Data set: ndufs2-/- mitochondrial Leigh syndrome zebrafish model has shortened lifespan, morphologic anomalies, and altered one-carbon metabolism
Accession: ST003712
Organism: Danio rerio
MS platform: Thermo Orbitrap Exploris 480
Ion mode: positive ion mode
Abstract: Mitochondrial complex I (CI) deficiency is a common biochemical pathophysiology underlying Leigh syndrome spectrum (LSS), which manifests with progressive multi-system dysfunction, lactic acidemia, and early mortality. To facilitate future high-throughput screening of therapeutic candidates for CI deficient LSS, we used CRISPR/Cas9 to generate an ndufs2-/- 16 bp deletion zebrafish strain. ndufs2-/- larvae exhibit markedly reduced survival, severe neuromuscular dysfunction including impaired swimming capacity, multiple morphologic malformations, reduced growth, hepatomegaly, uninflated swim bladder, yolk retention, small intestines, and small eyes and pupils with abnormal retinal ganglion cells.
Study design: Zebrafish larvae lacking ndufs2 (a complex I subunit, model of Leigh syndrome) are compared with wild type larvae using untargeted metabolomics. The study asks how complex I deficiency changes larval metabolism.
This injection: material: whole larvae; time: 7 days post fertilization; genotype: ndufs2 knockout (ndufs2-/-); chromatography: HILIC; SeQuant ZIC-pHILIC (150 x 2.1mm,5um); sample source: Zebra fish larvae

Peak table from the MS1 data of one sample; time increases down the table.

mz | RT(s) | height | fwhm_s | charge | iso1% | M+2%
167.070 | 289 | 9.6e4 | 20 | - | - | -
796.587 | 289 | 8.3e4 | 29 | - | - | -
236.082 | 290 | 1.5e6 | 11 | 1 | 14 | 17
275.161 | 290 | 1.3e6 | 17 | 1 | 11 | -
236.083 | 290 | 8.6e5 | 6 | 1 | 25 | -
296.105 | 290 | 6.7e5 | 14 | - | - | -
238.097 | 290 | 5.3e5 | 17 | 1 | 25 | -
319.079 | 290 | 5.3e5 | 26 | - | - | -
278.094 | 290 | 4.0e5 | 16 | - | - | -
432.139 | 290 | 3.5e5 | 13 | - | - | -
174.128 | 290 | 2.3e5 | 49 | - | - | -
868.309 | 290 | 2.2e5 | 27 | 1 | 47 | -
226.776 | 290 | 1.7e5 | 29 | - | - | -
296.091 | 290 | 1.7e5 | 26 | - | - | -
311.041 | 290 | 1.5e5 | 13 | - | - | -
608.218 | 290 | 1.3e5 | 16 | - | - | -
930.249 | 290 | 1.3e5 | 21 | - | - | -
296.081 | 290 | 1.1e5 | 17 | - | - | -
172.097 | 290 | 1.1e5 | 23 | - | - | -
745.559 | 290 | 1.1e5 | 21 | - | - | -
239.086 | 290 | 1.1e5 | 18 | - | - | -
156.077 | 290 | 1.0e5 | 50 | - | - | -
1078.666 | 290 | 8.8e4 | 24 | - | - | -
138.043 | 292 | 1.3e6 | 14 | - | - | -
221.087 | 292 | 3.0e5 | 14 | - | - | -
529.170 | 292 | 1.5e5 | 50 | - | - | -
280.090 | 292 | 1.4e5 | 20 | - | - | -
214.254 | 292 | 9.7e4 | 9 | - | - | -
196.096 | 292 | 9.4e4 | 19 | - | - | -
495.135 | 292 | 8.9e4 | 14 | - | - | -
166.068 | 292 | 8.7e4 | 13 | - | - | -
276.181 | 293 | 1.9e6 | 17 | 1 | 15 | -
273.085 | 293 | 1.5e6 | 14 | 1 | 15 | -
533.186 | 293 | 1.4e6 | 14 | - | - | -
188.055 | 293 | 2.1e5 | 11 | - | - | -
652.133 | 293 | 1.5e5 | 17 | - | - | -
758.223 | 293 | 1.3e5 | 10 | - | - | -
238.103 | 293 | 1.3e5 | 13 | - | - | -
208.119 | 293 | 1.1e5 | 18 | - | - | -
380.257 | 293 | 1.1e5 | 33 | - | - | -
937.338 | 293 | 1.0e5 | 46 | 1 | 65 | -
837.622 | 293 | 8.6e4 | 26 | - | - | -
165.051 | 295 | 8.1e5 | 23 | - | - | -
236.075 | 295 | 6.8e5 | 10 | - | - | -
635.156 | 295 | 6.5e5 | 30 | - | - | -
295.067 | 295 | 5.2e5 | 14 | - | - | -
115.087 | 295 | 5.1e5 | 7 | - | - | -
296.095 | 295 | 3.8e5 | 9 | - | - | -
326.208 | 295 | 2.9e5 | 53 | - | - | -
396.115 | 295 | 2.7e5 | 16 | - | - | -
475.181 | 295 | 2.7e5 | 10 | - | - | -
296.109 | 295 | 2.2e5 | 20 | - | - | -
204.029 | 295 | 2.0e5 | 14 | - | - | -
156.114 | 295 | 1.6e5 | 46 | - | - | -
228.233 | 295 | 1.5e5 | 29 | - | - | -
278.098 | 295 | 1.5e5 | 19 | - | - | -
239.091 | 296 | 1.4e6 | 16 | 1 | 10 | -
555.168 | 296 | 1.3e6 | 14 | 1 | 17 | -
296.147 | 296 | 1.1e6 | 16 | 1 | 13 | -
165.065 | 296 | 1.0e6 | 16 | - | - | -
274.166 | 296 | 8.1e5 | 17 | 1 | 13 | -
157.170 | 296 | 3.1e5 | 50 | - | - | -
555.156 | 296 | 2.5e5 | 11 | - | - | -
261.073 | 296 | 2.5e5 | 14 | - | - | -
320.087 | 296 | 2.4e5 | 20 | - | - | -
158.118 | 296 | 2.3e5 | 17 | - | - | -
278.084 | 296 | 2.1e5 | 10 | - | - | -
124.087 | 296 | 1.9e5 | 6 | - | - | -
571.142 | 296 | 1.3e5 | 16 | - | - | -
497.150 | 296 | 1.3e5 | 10 | - | - | -
226.777 | 296 | 1.3e5 | 24 | - | - | -
175.999 | 296 | 1.0e5 | 10 | - | - | -
252.171 | 296 | 8.7e4 | 49 | - | - | -
212.096 | 298 | 1.8e6 | 11 | - | - | -
497.163 | 298 | 6.6e5 | 13 | 1 | 21 | -
372.012 | 298 | 3.3e5 | 30 | - | - | -
246.113 | 298 | 3.1e5 | 16 | - | - | -
346.223 | 298 | 1.9e5 | 21 | - | - | -
159.066 | 298 | 1.6e5 | 17 | - | - | -
405.235 | 298 | 1.2e5 | 13 | - | - | -
320.089 | 298 | 1.1e5 | 12 | - | - | -
277.047 | 298 | 1.0e5 | 17 | - | - | -
199.002 | 298 | 1.0e5 | 61 | - | - | -
872.243 | 298 | 9.5e4 | 7 | - | - | -
207.125 | 298 | 9.4e4 | 23 | - | - | -
336.062 | 298 | 9.0e4 | 17 | - | - | -
356.038 | 299 | 1.0e6 | 44 | 1 | 16 | 10
230.139 | 299 | 5.0e5 | 14 | - | - | -
577.150 | 299 | 4.4e5 | 14 | 1 | 29 | -
238.099 | 299 | 3.0e5 | 9 | - | - | -
181.010 | 299 | 1.8e5 | 13 | - | - | -
260.072 | 299 | 1.1e5 | 10 | - | - | -
238.106 | 299 | 8.7e4 | 9 | - | - | -
183.062 | 300 | 6.9e5 | 31 | - | - | -
593.124 | 300 | 2.2e5 | 14 | - | - | -
354.240 | 300 | 1.6e5 | 16 | - | - | -
539.320 | 300 | 1.5e5 | 26 | - | - | -
196.984 | 300 | 1.4e5 | 17 | - | - | -
341.067 | 300 | 1.3e5 | 39 | - | - | -
302.151 | 300 | 1.1e5 | 19 | - | - | -
471.164 | 300 | 1.1e5 | 9 | - | - | -
236.075 | 302 | 2.8e5 | 13 | - | - | -
203.140 | 302 | 2.8e5 | 11 | - | - | -
250.052 | 302 | 2.3e5 | 39 | - | - | -
611.158 | 302 | 2.0e5 | 17 | - | - | -
168.077 | 302 | 1.9e5 | 17 | - | - | -
519.145 | 302 | 1.8e5 | 9 | - | - | -
615.106 | 302 | 9.9e4 | 9 | - | - | -
282.058 | 303 | 4.1e5 | 14 | - | - | -
298.032 | 303 | 3.0e5 | 11 | - | - | -
85.029 | 303 | 2.3e5 | 13 | - | - | -
311.111 | 303 | 1.5e5 | 13 | - | - | -
354.022 | 303 | 1.1e5 | 10 | - | - | -
649.114 | 303 | 8.7e4 | 13 | - | - | -
252.073 | 305 | 1.6e6 | 14 | 1 | 9 | -
316.066 | 305 | 6.5e5 | 14 | 1 | 17 | -
332.040 | 305 | 4.4e5 | 14 | - | - | -
218.143 | 305 | 4.2e5 | 9 | - | - | -
271.075 | 305 | 2.8e5 | 14 | - | - | -
240.121 | 305 | 2.0e5 | 14 | - | - | -
219.137 | 305 | 1.6e5 | 10 | - | - | -
242.152 | 305 | 8.7e4 | 16 | - | - | -
132.102 | 306 | 1.6e6 | 19 | - | - | -
234.063 | 306 | 6.2e5 | 16 | 1 | 12 | -
162.077 | 306 | 4.9e5 | 20 | - | - | -
206.068 | 306 | 3.0e5 | 17 | - | - | -
84.622 | 306 | 1.7e5 | 14 | - | - | -
583.257 | 306 | 1.3e5 | 13 | - | - | -
164.993 | 306 | 1.1e5 | 10 | - | - | -
234.134 | 306 | 1.0e5 | 24 | - | - | -
338.048 | 306 | 9.5e4 | 11 | - | - | -
115.123 | 306 | 8.9e4 | 24 | - | - | -
129.103 | 308 | 3.1e5 | 54 | - | - | -
149.019 | 308 | 2.0e5 | 12 | - | - | -
231.085 | 308 | 1.7e5 | 13 | - | - | -
124.087 | 308 | 1.6e5 | 20 | - | - | -
220.130 | 309 | 2.9e5 | 17 | - | - | -
342.240 | 309 | 2.3e5 | 23 | - | - | -
318.085 | 309 | 2.1e5 | 17 | - | - | -
194.103 | 309 | 1.7e5 | 13 | - | - | -
166.108 | 309 | 8.6e4 | 30 | - | - | -
188.129 | 309 | 8.4e4 | 17 | - | - | -
189.124 | 310 | 4.4e5 | 13 | - | - | -
170.097 | 310 | 1.0e5 | 9 | - | - | -
340.064 | 312 | 9.0e5 | 44 | - | - | -
236.083 | 312 | 3.0e5 | 13 | 1 | 21 | -
270.149 | 312 | 1.2e5 | 19 | - | - | -
689.086 | 312 | 9.2e4 | 37 | - | - | -
575.135 | 312 | 8.4e4 | 20 | - | - | -
246.134 | 312 | 8.4e4 | 17 | - | - | -
280.043 | 313 | 5.5e5 | 19 | - | - | -
296.016 | 313 | 4.1e5 | 17 | 1 | 12 | -
651.130 | 313 | 3.6e5 | 16 | 1 | 24 | -
228.099 | 313 | 1.8e5 | 14 | - | - | -
274.035 | 313 | 1.6e5 | 16 | - | - | -
636.160 | 313 | 1.5e5 | 10 | - | - | -
656.436 | 313 | 1.3e5 | 21 | - | - | -
195.065 | 313 | 1.1e5 | 14 | - | - | -
318.088 | 313 | 8.8e4 | 34 | - | - | -
258.061 | 315 | 4.4e5 | 14 | - | - | -
269.162 | 315 | 2.5e5 | 14 | - | - | -
673.112 | 315 | 2.1e5 | 17 | - | - | -
657.138 | 315 | 1.3e5 | 17 | - | - | -
193.060 | 315 | 1.0e5 | 17 | - | - | -
311.991 | 315 | 1.0e5 | 17 | - | - | -
171.150 | 316 | 1.6e6 | 26 | - | - | -
112.051 | 316 | 6.4e5 | 16 | - | - | -
286.152 | 316 | 6.0e5 | 13 | 1 | 11 | -
219.135 | 316 | 5.6e5 | 14 | 1 | 9 | -
150.078 | 316 | 4.8e5 | 6 | - | - | -
202.156 | 316 | 4.5e5 | 13 | - | - | -
318.192 | 316 | 2.6e5 | 17 | - | - | -
214.065 | 316 | 1.5e5 | 23 | - | - | -
588.873 | 316 | 1.1e5 | 44 | 2 | 74 | -
250.081 | 316 | 1.1e5 | 13 | - | - | -
266.055 | 316 | 1.1e5 | 14 | - | - | -
272.161 | 316 | 8.9e4 | 22 | - | - | -
223.108 | 318 | 9.9e4 | 11 | - | - | -
317.999 | 319 | 1.7e5 | 17 | - | - | -
190.156 | 319 | 1.6e5 | 26 | - | - | -
152.071 | 319 | 1.0e5 | 19 | - | - | -
236.075 | 320 | 5.0e5 | 4 | - | - | -
124.087 | 320 | 1.8e5 | 9 | - | - | -
160.902 | 320 | 1.2e5 | 14 | - | - | -
194.118 | 320 | 1.2e5 | 33 | - | - | -
302.025 | 320 | 9.9e4 | 16 | - | - | -
104.993 | 322 | 4.3e5 | 33 | - | - | -
354.105 | 322 | 2.8e5 | 16 | - | - | -
146.166 | 322 | 2.6e5 | 23 | - | - | -
244.112 | 322 | 2.4e5 | 7 | - | - | -
148.061 | 322 | 1.5e5 | 60 | - | - | -
340.224 | 322 | 1.3e5 | 16 | - | - | -
144.928 | 322 | 1.3e5 | 17 | - | - | -
202.072 | 322 | 9.8e4 | 13 | - | - | -
164.092 | 322 | 9.0e4 | 22 | - | - | -
392.061 | 322 | 9.0e4 | 12 | - | - | -
160.097 | 323 | 1.3e6 | 9 | 1 | 8 | -
183.062 | 323 | 1.3e6 | 24 | 1 | 7 | 14
215.140 | 323 | 6.8e5 | 49 | 1 | 9 | -
186.113 | 323 | 4.1e5 | 13 | 1 | 10 | -
